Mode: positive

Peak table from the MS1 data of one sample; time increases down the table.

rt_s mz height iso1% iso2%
945 611.628 2.7e1 - -
945 514.523 1.7e1 - -
945 618.583 4.5e1 60 -
945 676.672 2.3e1 - -
945 612.529 2.1e1 - -
945 511.495 1.8e1 - -
945 495.331 1.4e1 - -
945 528.425 1.2e1 - -
946 551.532 3.4e1 - -
946 591.560 3.2e1 - -
946 496.490 3.0e1 - -
946 595.583 2.6e1 - -
946 284.909 2.6e1 - -
946 684.646 1.8e1 - -
946 663.668 1.7e1 - -
946 927.234 2.8e1 - -
946 528.540 2.4e1 - -
946 100.959 1.4e1 - -
946 113.968 1.1e1 - -
946 639.173 7.1e0 - -
947 582.585 4.4e1 - -
947 510.489 4.2e1 - -
947 648.634 4.1e1 - -
947 602.565 4.0e1 - -
947 548.513 3.8e1 - -
947 664.654 3.8e1 - -
947 407.326 3.3e1 - -
947 494.463 2.6e1 - -
947 453.777 2.0e1 - -
947 670.605 1.9e1 - -
947 170.097 1.4e1 - -
947 842.508 1.1e1 - -
947 149.020 1.0e1 - -
947 553.547 3.1e1 - -
947 487.364 1.5e1 - -
947 623.366 1.3e1 - -
947 556.454 1.3e1 - -
948 524.519 4.4e1 - -
948 596.599 4.0e1 - -
948 537.522 2.1e1 - -
948 627.548 1.8e1 - -
948 112.093 1.7e1 - -
948 581.577 3.5e1 - -
948 567.557 3.3e1 - -
948 563.528 3.1e1 - -
948 182.192 3.1e1 - -
948 589.526 2.8e1 - -
948 482.469 2.5e1 - -
948 584.502 2.1e1 - -
948 701.577 7.1e0 - -
949 678.686 2.7e1 - -
949 521.474 2.0e1 - -
949 138.973 1.6e1 - -
949 624.630 4.4e1 - -
949 577.540 3.5e1 - -
949 672.630 3.0e1 - -
949 600.529 2.7e1 - -
949 549.506 2.4e1 - -
949 645.614 1.7e1 - -
949 542.445 1.5e1 - -
949 619.419 1.2e1 - -
949 105.955 1.2e1 - -
949 481.454 1.1e1 - -
950 638.645 4.9e1 - -
950 534.490 3.3e1 - -
950 145.957 3.2e1 - -
950 539.534 2.9e1 - -
950 652.669 2.8e1 - -
950 617.564 2.6e1 - -
950 245.885 2.5e1 - -
950 112.087 2.1e1 - -
950 547.492 1.8e1 - -
950 636.641 4.8e1 - -
950 572.507 3.0e1 - -
950 631.570 2.6e1 - -
950 483.460 1.9e1 - -
951 662.645 4.8e1 - -
951 610.615 4.7e1 - -
951 690.673 2.5e1 - -
951 354.191 2.5e1 - -
951 714.642 1.7e1 - -
951 726.654 1.7e1 - -
951 607.602 3.5e1 - -
951 589.538 2.8e1 - -
951 647.623 2.5e1 - -
951 544.465 1.8e1 - -
952 650.651 4.7e1 - -
952 593.579 4.2e1 - -
952 582.580 4.1e1 - -
952 688.643 3.2e1 - -
952 546.491 2.9e1 - -
952 633.613 2.4e1 - -
952 165.991 1.8e1 - -
952 443.322 1.8e1 - -
952 614.565 3.7e1 - -
952 496.476 3.1e1 - -
952 539.523 2.9e1 - -
952 100.014 2.8e1 - -
952 637.641 2.7e1 - -
952 102.127 1.7e1 - -
953 602.551 4.5e1 - -
953 522.501 4.2e1 - -
953 658.609 3.5e1 - -
953 182.195 3.0e1 - -
953 505.450 1.1e1 - -
953 623.380 1.1e1 - -
953 146.983 3.7e1 - -
953 603.564 3.1e1 - -
953 601.534 2.7e1 - -
953 284.910 2.5e1 - -
953 569.586 2.5e1 - -
953 519.467 1.6e1 - -
954 600.551 4.2e1 - -
954 660.638 3.5e1 - -
954 537.518 2.9e1 - -
954 498.503 2.9e1 - -
954 617.571 2.8e1 - -
954 584.603 2.0e1 - -
954 618.582 5.1e1 - -
954 565.545 5.0e1 - -
954 662.654 5.0e1 44 -
954 616.578 3.8e1 - -
954 186.982 3.3e1 - -
954 551.542 3.3e1 - -
954 511.494 2.5e1 - -
954 470.477 1.8e1 - -
954 671.603 1.7e1 - -
954 100.959 9.1e0 - -
955 602.558 4.5e1 - -
955 526.522 4.2e1 - -
955 644.600 3.6e1 - -
955 638.662 3.3e1 - -
955 508.475 3.1e1 - -
955 628.570 3.0e1 - -
955 649.647 2.3e1 - -
955 549.518 2.2e1 - -
955 140.963 1.8e1 - -
955 217.107 1.5e1 - -
955 730.687 1.2e1 - -
955 588.543 4.1e1 - -
956 570.593 2.9e1 - -
956 619.615 2.5e1 - -
956 115.965 2.2e1 - -
956 558.479 1.9e1 - -
956 648.635 5.1e1 53 -
956 593.583 3.4e1 - -
956 512.508 3.4e1 - -
956 621.600 3.4e1 - -
956 484.485 2.2e1 - -
956 570.477 2.0e1 - -
956 706.721 1.5e1 - -
957 546.504 2.9e1 - -
957 532.477 2.0e1 - -
957 611.632 2.0e1 - -
957 136.023 1.5e1 - -
957 495.474 1.2e1 - -
957 140.995 4.8e1 - -
957 579.562 4.8e1 - -
957 662.658 4.0e1 - -
957 223.989 3.1e1 - -
957 661.637 2.4e1 - -
957 928.233 2.1e1 - -
957 679.673 1.6e1 - -
957 939.574 1.2e1 - -
958 603.549 3.3e1 - -
958 539.526 3.1e1 - -
958 526.536 2.8e1 - -
958 623.616 2.8e1 - -
958 520.489 2.6e1 - -
958 401.282 2.3e1 - -
958 245.880 2.2e1 - -
958 927.237 2.1e1 - -
958 102.127 1.7e1 - -
958 101.507 1.6e1 - -
958 726.663 1.1e1 - -
958 471.337 1.1e1 - -
958 286.907 8.1e0 - -
958 626.554 2.1e1 - -
958 698.644 2.0e1 - -
958 665.675 2.0e1 - -
958 103.956 1.9e1 - -
959 533.458 2.1e1 - -
959 651.399 9.1e0 - -
959 522.495 4.4e1 - -
959 498.496 3.3e1 - -
959 686.629 3.2e1 - -
959 496.487 2.8e1 - -
959 654.567 1.4e1 - -
959 708.484 1.4e1 - -
959 395.217 1.4e1 - -
959 114.015 8.1e0 - -
960 524.506 5.0e1 - -
960 638.639 4.4e1 - -
960 577.542 3.2e1 - -
960 115.967 1.9e1 - -
960 285.297 5.1e1 - -
960 574.528 3.8e1 - -
960 581.565 3.7e1 - -
960 567.566 3.6e1 - -
960 589.548 2.9e1 - -
960 601.547 2.3e1 - -
960 217.103 2.1e1 - -
960 245.877 2.0e1 - -
960 530.464 1.4e1 - -
961 572.504 2.9e1 - -
961 575.527 2.6e1 - -
961 702.693 2.2e1 - -
961 540.542 5.0e1 - -
961 618.601 4.9e1 - -
961 664.669 4.5e1 - -
961 595.588 4.1e1 - -
961 512.504 3.4e1 - -
961 658.616 2.9e1 - -
961 571.572 8.3e0 - -
962 537.514 2.4e1 - -
962 611.632 2.3e1 - -
962 445.315 2.2e1 - -
962 639.662 2.1e1 - -
962 526.414 1.2e1 - -
962 101.007 1.0e1 - -
962 140.962 9.2e0 - -
962 591.555 3.7e1 - -
962 551.531 2.9e1 - -
962 546.507 2.1e1 - -
962 856.548 1.3e1 - -
963 650.647 4.8e1 - -
963 646.619 4.7e1 - -
963 660.630 3.9e1 - -
963 609.608 3.0e1 - -
963 561.505 2.5e1 - -
963 700.671 2.5e1 - -
963 677.667 2.1e1 - -
963 861.470 1.4e1 - -
963 170.099 9.1e0 - -
964 243.887 3.7e1 - -
964 583.592 2.6e1 - -
964 399.309 1.6e1 - -
964 228.192 1.1e1 - -
964 141.981 4.8e1 - -
964 678.682 4.1e1 60 -
964 644.593 3.6e1 - -
964 663.664 2.6e1 - -
964 293.284 2.4e1 - -
964 547.507 2.2e1 - -
964 453.778 1.0e1 - -
965 630.589 4.3e1 - -
965 572.493 3.5e1 - -
965 605.574 3.5e1 - -
965 586.516 3.1e1 - -
965 714.673 2.5e1 - -
965 555.568 2.2e1 - -
965 497.481 2.0e1 - -
965 124.087 9.1e0 - -
965 648.630 5.0e1 - -
965 556.585 3.3e1 - -
966 624.637 5.0e1 - -
966 524.514 5.0e1 - -
966 574.520 4.2e1 - -
966 551.512 2.7e1 - -
966 102.130 2.3e1 - -
966 587.520 2.2e1 - -
966 532.475 2.2e1 - -
966 401.285 3.2e1 - -
966 512.513 3.1e1 - -
966 518.466 2.1e1 - -
966 100.011 2.1e1 - -
966 438.392 1.3e1 - -
966 751.512 1.3e1 - -
966 415.287 1.1e1 - -
967 553.540 4.7e1 - -
967 662.650 3.9e1 - -
967 526.525 3.2e1 - -
967 112.088 2.2e1 - -
967 718.711 1.7e1 - -
967 273.161 1.4e1 - -
967 602.556 4.4e1 - -
967 140.997 3.7e1 - -
967 141.985 3.7e1 - -
967 339.346 2.5e1 - -
967 186.985 1.8e1 - -
967 394.347 1.1e1 - -
968 562.525 5.1e1 - -
968 614.551 3.7e1 - -
968 413.281 3.1e1 - -
968 628.570 2.9e1 - -
968 637.643 2.6e1 - -
968 597.605 2.5e1 - -
968 498.481 2.5e1 - -
968 569.587 2.3e1 - -
968 645.616 2.1e1 - -
968 765.494 1.8e1 - -
968 653.688 1.7e1 - -
968 533.477 1.7e1 - -
968 536.514 4.8e1 - -
968 655.585 1.9e1 - -
968 611.506 1.5e1 - -
968 115.965 1.2e1 - -
969 534.487 3.1e1 - -
969 284.914 1.4e1 - -
969 357.256 2.9e1 - -
969 468.405 2.2e1 - -
969 515.425 1.2e1 - -
969 410.353 1.1e1 - -
970 588.537 4.4e1 - -
970 676.657 3.5e1 - -
970 508.474 3.2e1 - -
970 520.479 3.2e1 - -
970 182.963 3.0e1 - -
970 589.530 3.0e1 - -
970 763.524 1.9e1 - -
970 663.472 1.7e1 - -
970 540.535 5.0e1 - -
970 632.602 4.7e1 - -
970 522.490 3.1e1 - -
970 690.685 3.1e1 - -
970 341.269 2.1e1 - -
970 110.018 1.0e1 - -
971 642.590 2.9e1 - -
971 517.423 1.5e1 - -
971 136.022 1.5e1 - -
971 495.457 1.3e1 - -
971 716.224 7.4e0 - -
971 616.567 4.6e1 - -
971 539.531 2.8e1 - -
971 603.562 2.7e1 - -
971 521.475 2.5e1 - -
971 700.641 2.4e1 - -
971 626.557 1.9e1 - -
971 613.528 1.6e1 - -
972 596.601 4.8e1 - -
972 526.521 3.8e1 50 -
972 583.597 2.5e1 - -
972 640.657 1.9e1 - -
972 542.546 1.8e1 - -
972 101.508 1.1e1 - -
972 662.662 4.3e1 - -
972 660.630 3.9e1 - -
972 621.612 3.7e1 - -
972 541.540 2.4e1 - -
972 556.576 2.4e1 - -
972 507.468 1.9e1 - -
972 480.448 1.6e1 - -
973 636.634 4.7e1 - -
973 676.666 3.7e1 - -
973 401.290 2.9e1 - -
973 522.507 2.8e1 - -
973 682.648 1.8e1 - -
973 380.336 1.6e1 - -
973 100.014 1.3e1 - -
973 186.980 2.0e1 - -
973 415.286 1.1e1 - -
974 567.564 4.1e1 - -
974 630.580 3.9e1 - -
974 407.328 2.5e1 - -
974 645.627 2.1e1 - -
974 610.612 4.8e1 - -
974 588.549 3.6e1 - -
974 533.347 1.2e1 - -
974 396.327 8.1e0 - -
975 664.674 4.1e1 - -
975 413.284 3.2e1 - -
975 523.496 2.1e1 - -
975 693.673 1.7e1 - -
975 142.995 9.1e0 - -
975 618.590 4.4e1 - -
975 687.639 1.9e1 - -
975 145.953 1.7e1 - -
975 629.486 1.5e1 - -
975 501.395 1.0e1 - -
976 632.596 4.9e1 - -
976 674.653 3.3e1 - -
976 635.630 2.9e1 - -
976 688.664 2.6e1 - -
976 602.550 5.1e1 - -
976 540.541 4.0e1 - -
976 605.570 3.8e1 - -
976 598.625 1.9e1 - -
976 521.478 1.4e1 - -
976 504.457 1.4e1 - -
976 746.572 1.3e1 - -
977 184.984 4.1e1 - -
977 638.637 4.0e1 - -
977 561.500 3.3e1 - -
977 534.493 3.2e1 - -
977 537.514 3.0e1 - -
977 728.671 1.5e1 - -
977 662.649 4.5e1 - -
977 556.568 3.0e1 - -
978 633.149 2.7e1 - -
978 573.501 2.2e1 - -
978 715.177 1.5e1 - -
978 701.679 1.1e1 - -
978 524.519 4.9e1 - -
978 576.547 4.6e1 - -
978 510.486 3.4e1 - -
978 563.514 2.9e1 - -
978 635.447 1.5e1 - -
978 492.456 1.4e1 - -
978 100.014 1.4e1 - -
978 468.371 1.3e1 - -
